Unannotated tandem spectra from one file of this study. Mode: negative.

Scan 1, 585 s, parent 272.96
114.92 (426)
158.96 (10000)
198.98 (205)
228.92 (2556)

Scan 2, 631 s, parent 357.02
128.93 (206)
189.13 (734)
273.01 (10000)

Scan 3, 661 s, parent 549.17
503.15 (10000)

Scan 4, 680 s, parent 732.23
213.97 (10000)

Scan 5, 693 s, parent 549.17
503.18 (10000)

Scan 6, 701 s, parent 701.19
442.90 (234)
503.04 (206)
539.13 (427)
665.19 (10000)

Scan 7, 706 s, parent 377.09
214.99 (774)
341.10 (10000)

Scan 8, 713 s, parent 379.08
217.09 (869)
341.12 (10000)
342.12 (1427)
343.16 (1051)

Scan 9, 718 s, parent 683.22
341.10 (10000)

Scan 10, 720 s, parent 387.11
341.10 (10000)

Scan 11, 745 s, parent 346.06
151.00 (688)
192.97 (1014)
210.98 (10000)

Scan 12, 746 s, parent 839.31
665.22 (10000)
701.12 (215)

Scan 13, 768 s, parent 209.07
84.88 (1028)
86.93 (1497)
96.87 (200)
98.95 (689)
111.00 (1556)
114.91 (378)
128.87 (10000)
140.95 (811)
158.88 (5381)
191.00 (269)

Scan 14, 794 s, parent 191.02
110.90 (10000)
128.94 (287)
172.91 (2137)

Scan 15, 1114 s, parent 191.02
110.98 (10000)
128.97 (274)
172.96 (2108)

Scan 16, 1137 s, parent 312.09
133.98 (4260)
265.96 (10000)

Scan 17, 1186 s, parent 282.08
133.01 (360)
149.91 (10000)

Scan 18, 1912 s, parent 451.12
136.96 (7759)
227.00 (316)
253.11 (417)
271.04 (10000)
289.10 (4353)
313.16 (896)
329.15 (548)

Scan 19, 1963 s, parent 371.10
251.00 (10000)
281.08 (4873)
293.02 (266)
353.07 (1238)

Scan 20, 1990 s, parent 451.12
136.94 (8252)
150.93 (423)
227.10 (520)
244.93 (363)
253.19 (475)
271.00 (10000)
289.10 (3508)
313.23 (742)
329.15 (644)

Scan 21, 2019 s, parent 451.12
136.98 (594)
245.09 (1199)
271.06 (745)
289.04 (10000)

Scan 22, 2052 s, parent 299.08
136.91 (10000)

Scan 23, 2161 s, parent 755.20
255.00 (673)
257.16 (536)
280.90 (371)
283.07 (240)
284.15 (2251)
285.03 (6592)
308.98 (512)
327.08 (579)
351.07 (466)
393.19 (1171)
489.15 (528)
575.21 (10000)
576.17 (420)
593.29 (931)
609.31 (357)

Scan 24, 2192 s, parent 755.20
609.16 (10000)

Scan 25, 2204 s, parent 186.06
141.97 (10000)

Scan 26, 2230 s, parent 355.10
192.96 (10000)

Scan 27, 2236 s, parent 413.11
162.96 (455)
267.07 (10000)

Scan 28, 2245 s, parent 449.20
287.02 (316)
403.14 (10000)

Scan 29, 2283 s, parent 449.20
259.01 (803)
269.13 (821)
287.07 (2849)
403.25 (10000)
431.25 (254)

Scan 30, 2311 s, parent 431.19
205.05 (223)
223.11 (269)
269.16 (238)
385.13 (10000)

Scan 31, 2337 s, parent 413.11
163.01 (445)
249.11 (711)
267.03 (10000)

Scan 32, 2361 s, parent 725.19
563.15 (417)
579.18 (10000)

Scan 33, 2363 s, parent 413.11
162.95 (383)
249.12 (707)
267.01 (10000)

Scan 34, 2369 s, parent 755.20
254.95 (816)
257.13 (360)
282.77 (346)
284.02 (1891)
285.01 (4492)
309.16 (475)
327.16 (786)
393.17 (732)
489.18 (426)
575.16 (10000)
576.21 (271)
593.19 (1189)

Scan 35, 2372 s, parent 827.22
267.09 (1149)
413.14 (10000)
414.19 (1192)

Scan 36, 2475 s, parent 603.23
559.22 (10000)

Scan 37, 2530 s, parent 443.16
219.07 (606)
251.18 (265)
269.17 (390)
276.97 (257)
383.20 (831)
401.17 (10000)

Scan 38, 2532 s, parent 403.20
145.00 (224)
161.00 (251)
179.15 (549)
223.07 (10000)
241.19 (1396)
385.24 (615)

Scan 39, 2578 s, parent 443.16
269.06 (370)
383.22 (774)
401.23 (10000)

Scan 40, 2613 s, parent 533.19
293.16 (10000)
323.10 (6860)
353.22 (3086)
395.13 (1775)
413.18 (9443)
425.18 (1561)
443.17 (1115)
489.27 (267)
497.13 (257)
515.24 (2114)

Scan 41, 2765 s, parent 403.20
142.97 (259)
161.08 (549)
179.11 (1173)
223.13 (10000)
241.17 (6128)
385.07 (224)

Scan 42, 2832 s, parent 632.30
246.95 (230)
379.23 (213)
424.60 (921)
425.37 (571)
460.43 (743)
529.27 (588)
543.09 (203)
551.58 (10000)
552.42 (3186)
559.70 (215)
589.38 (848)
601.54 (5762)
603.56 (208)
623.56 (6177)
624.42 (1044)

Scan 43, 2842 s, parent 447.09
285.13 (5913)
300.05 (2539)
301.03 (10000)

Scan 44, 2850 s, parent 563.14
399.23 (973)
417.13 (10000)

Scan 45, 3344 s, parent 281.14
177.10 (374)
221.04 (10000)
237.13 (226)
263.18 (260)

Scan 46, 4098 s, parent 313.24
169.06 (2849)
277.23 (775)
293.23 (285)
295.22 (10000)

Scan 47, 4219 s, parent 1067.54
437.33 (409)
457.35 (1224)
553.08 (346)
563.61 (819)
571.51 (303)
581.35 (531)
583.41 (2162)
637.40 (281)
651.44 (3362)
679.13 (658)
697.62 (241)
723.46 (1029)
733.49 (5269)
741.39 (5176)
751.54 (1090)
879.48 (6006)
921.61 (1710)
941.60 (1022)
967.59 (8750)
968.84 (616)
1025.63 (730)
1049.46 (10000)

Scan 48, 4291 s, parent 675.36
235.05 (610)
277.26 (328)
287.23 (326)
305.09 (445)
397.13 (10000)
415.14 (3755)
591.47 (239)
629.24 (1345)
657.33 (208)

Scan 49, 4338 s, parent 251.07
158.34 (135)
165.37 (233)
179.08 (140)
181.93 (126)
194.05 (124)
195.24 (147)
206.10 (92)
207.07 (2098)
208.07 (2214)
209.08 (1497)
210.03 (169)
222.26 (807)
223.08 (1997)
224.11 (1399)
234.28 (310)
235.99 (92)
236.85 (158)
251.06 (10000)

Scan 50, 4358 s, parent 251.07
116.95 (97)
169.09 (51)
180.10 (121)
183.15 (72)
193.04 (368)
194.21 (184)
206.40 (524)
207.09 (949)
208.06 (834)
208.99 (146)
222.01 (406)
223.17 (1458)
223.99 (513)
251.07 (10000)

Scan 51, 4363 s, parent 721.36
255.26 (2357)
391.32 (319)
397.15 (443)
465.35 (309)
483.28 (232)
675.20 (10000)

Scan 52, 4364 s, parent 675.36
235.07 (368)
277.25 (392)
286.98 (206)
305.14 (380)
397.16 (5322)
415.22 (2173)
613.33 (209)
631.29 (10000)

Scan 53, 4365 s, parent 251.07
179.19 (90)
180.53 (185)
182.01 (104)
193.96 (67)
195.21 (73)
206.01 (68)
207.05 (766)
208.10 (3215)
209.05 (632)
209.95 (147)
222.80 (3213)
224.04 (1022)
225.21 (369)
251.07 (10000)

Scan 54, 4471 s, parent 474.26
277.18 (10000)

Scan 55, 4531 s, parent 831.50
240.98 (1842)
253.31 (202)
255.16 (3665)
258.98 (224)
277.23 (1688)
297.07 (1102)
315.03 (201)
389.32 (210)
391.18 (5698)
413.17 (714)
551.34 (287)
553.38 (10000)
571.35 (2389)
575.29 (2112)
593.43 (342)
769.46 (267)
770.56 (631)

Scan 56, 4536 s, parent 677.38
235.11 (721)
279.25 (369)
287.14 (288)
305.19 (379)
397.23 (10000)
415.22 (4041)
632.38 (1404)
633.38 (486)

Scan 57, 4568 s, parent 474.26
196.02 (205)
277.21 (10000)

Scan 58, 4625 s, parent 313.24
129.05 (331)
183.14 (5371)
195.10 (1169)
213.16 (378)
277.28 (1647)
293.25 (223)
295.21 (10000)

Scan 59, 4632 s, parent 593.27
223.02 (2482)
240.98 (5820)
242.00 (250)
258.92 (240)
277.26 (2683)
278.26 (411)
315.06 (10000)
316.09 (707)
333.06 (1142)
413.29 (230)

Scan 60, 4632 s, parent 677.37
235.09 (528)
279.31 (380)
287.07 (348)
305.16 (586)
397.12 (10000)
415.14 (3567)

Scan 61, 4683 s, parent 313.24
164.91 (271)
171.08 (2332)
199.12 (305)
201.05 (10000)
277.28 (3113)
295.27 (5059)

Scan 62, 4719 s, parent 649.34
323.17 (416)
341.21 (2725)
603.16 (10000)

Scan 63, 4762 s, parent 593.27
223.06 (357)
240.97 (3950)
277.22 (10000)
315.10 (4172)
333.05 (288)
413.24 (5874)
431.40 (228)

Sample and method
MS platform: LTQ-FT
